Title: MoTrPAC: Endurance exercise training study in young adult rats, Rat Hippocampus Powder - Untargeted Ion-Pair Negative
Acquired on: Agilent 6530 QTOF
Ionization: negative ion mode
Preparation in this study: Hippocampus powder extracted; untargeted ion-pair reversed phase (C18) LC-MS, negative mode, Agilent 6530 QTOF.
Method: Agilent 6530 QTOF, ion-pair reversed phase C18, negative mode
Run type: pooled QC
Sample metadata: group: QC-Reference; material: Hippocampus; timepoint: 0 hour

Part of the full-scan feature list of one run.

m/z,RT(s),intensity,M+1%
820.601,1028,1.6e3,-
726.532,1028,1.6e3,-
561.240,1028,1.5e3,-
454.266,1028,1.3e3,-
1133.446,1028,1.3e3,-
675.542,1028,1.2e3,-
678.521,1028,1.1e3,-
1132.492,1028,9.8e2,-
1068.855,1028,9.8e2,-
1091.843,1028,9.0e2,-
836.632,1028,8.7e2,-
643.241,1028,8.5e2,-
945.581,1028,8.2e2,-
772.668,1028,8.0e2,-
1059.540,1028,6.2e2,-
555.290,1029,1.7e3,37
723.555,1029,1.3e3,-
639.580,1029,1.3e3,-
451.291,1029,1.3e3,-
564.212,1029,8.7e2,-
1018.477,1030,2.1e3,-
558.264,1030,1.9e3,-
564.344,1030,1.3e3,-
834.656,1030,1.1e3,-
339.200,1030,8.9e2,-
568.317,1030,7.4e2,-
1056.893,1031,1.8e3,52
743.643,1031,1.3e3,-
748.574,1031,1.3e3,-
786.529,1031,1.2e3,-
713.627,1031,1.2e3,-
640.267,1031,9.7e2,-
769.548,1031,8.7e2,-
846.780,1031,7.1e2,-
681.415,1031,6.2e2,-
780.559,1032,1.5e3,-
446.331,1032,1.2e3,-
912.631,1032,8.9e2,-
1020.599,1032,7.9e2,-
654.590,1032,6.8e2,-
816.513,1032,6.4e2,-
312.171,1032,6.4e2,-
946.543,1032,6.2e2,-
590.447,1033,1.1e3,-
969.582,1033,1.0e3,-
1058.539,1033,7.6e2,-
393.292,1033,6.7e2,-
513.990,1033,6.4e2,-
684.399,1034,2.1e3,44
894.621,1034,1.0e3,-
706.377,1034,9.4e2,-
1099.485,1034,7.3e2,-
683.616,1034,7.1e2,-
410.315,1035,1.4e3,-
863.592,1035,1.3e3,-
496.303,1035,7.3e2,-
737.532,1035,7.1e2,-
931.545,1036,1.1e3,-
930.545,1036,8.8e2,-
1077.501,1036,7.8e2,-
1101.706,1036,7.7e2,-
491.320,1036,7.3e2,-
1014.866,1036,7.0e2,-
931.758,1036,6.5e2,-
848.637,1037,7.8e2,-
739.507,1037,7.4e2,-
570.334,1037,6.7e2,-
340.207,1037,6.1e2,-
934.511,1038,2.5e3,-
778.585,1038,1.2e3,-
894.639,1038,8.5e2,-
949.882,1038,6.2e2,-
832.663,1039,1.2e3,-
738.514,1039,1.1e3,-
773.597,1039,1.1e3,-
892.618,1039,9.6e2,-
996.557,1039,9.1e2,-
1132.494,1039,7.5e2,-
814.574,1039,7.0e2,-
748.586,1040,1.3e3,-
917.553,1040,1.1e3,-
747.613,1041,2.4e3,-
1143.512,1041,8.1e2,-
716.568,1041,7.8e2,-
535.223,1041,7.8e2,-
711.668,1041,7.7e2,-
1189.441,1042,1.3e3,-
965.913,1042,1.2e3,-
379.284,1042,1.1e3,-
957.549,1042,6.8e2,-
1015.510,1042,6.4e2,-
297.281,1043,2.0e3,-
898.623,1043,1.4e3,-
752.548,1043,1.3e3,-
112.986,1043,1.0e3,-
946.561,1043,9.8e2,-
874.583,1044,1.7e3,-
863.607,1044,1.3e3,-
382.259,1044,1.3e3,-
814.555,1044,6.6e2,-
974.582,1045,1.1e3,-
920.499,1045,9.9e2,-
877.667,1045,8.4e2,-
855.587,1045,8.0e2,-
939.605,1045,7.4e2,-
837.629,1046,1.0e3,-
1101.711,1046,7.5e2,-
837.563,1046,7.1e2,-
935.591,1046,6.1e2,-
